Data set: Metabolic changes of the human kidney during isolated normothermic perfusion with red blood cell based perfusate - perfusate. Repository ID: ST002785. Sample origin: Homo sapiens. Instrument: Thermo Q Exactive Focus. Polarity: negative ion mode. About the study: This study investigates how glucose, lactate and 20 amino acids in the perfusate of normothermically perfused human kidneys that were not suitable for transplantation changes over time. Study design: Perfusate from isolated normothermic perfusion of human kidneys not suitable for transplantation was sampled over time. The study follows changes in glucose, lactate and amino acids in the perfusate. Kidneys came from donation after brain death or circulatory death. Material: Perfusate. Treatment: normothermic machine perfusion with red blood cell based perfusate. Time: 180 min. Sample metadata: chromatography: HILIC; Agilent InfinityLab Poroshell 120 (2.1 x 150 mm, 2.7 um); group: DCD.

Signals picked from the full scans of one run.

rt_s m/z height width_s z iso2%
1268 240.871 4.9e4 167 - -
1268 96.977 1.4e5 6 - -
1270 125.900 2.9e4 11 - -
1274 237.871 3.3e4 147 - -
1274 308.060 1.2e5 195 - -
1275 96.977 1.5e5 3 - -
1275 234.872 3.3e4 148 - -
1275 76.970 1.5e5 11 - -
1279 140.986 4.5e4 4 - -
1281 96.977 1.5e5 4 - -
1281 125.900 2.9e4 5 - -
1284 76.970 1.4e5 11 - -
1285 96.977 1.4e5 2 - -
1287 336.898 6.4e4 145 - -
1288 140.986 4.9e4 14 - -
1292 188.965 3.8e4 190 - -
1294 96.977 1.4e5 4 - -
1295 76.970 1.3e5 3 - -
1297 76.970 1.4e5 9 - -
1298 96.977 1.4e5 8 - -
1304 130.957 3.0e4 149 - -
1305 468.030 5.2e4 154 - -
1306 96.977 1.2e5 4 - -
1308 76.970 1.5e5 64 - -
1309 174.957 5.9e4 2 - -
1310 324.052 6.2e4 145 - -
1311 96.977 1.3e5 3 - -
1311 174.956 5.4e4 3 - -
1312 322.055 1.7e5 151 - -
1312 176.984 8.9e4 242 - -
1313 174.956 5.4e4 3 - -
1317 174.956 4.7e4 3 - -
1317 96.977 1.3e5 4 - -
1318 174.956 4.8e4 5 - -
1318 140.986 4.4e4 11 - -
1321 140.986 4.8e4 20 - -
1322 228.205 3.3e4 115 - -
1322 199.170 7.2e4 365 1 -
1323 174.955 3.6e4 60 - -
1324 98.967 7.2e4 161 - -
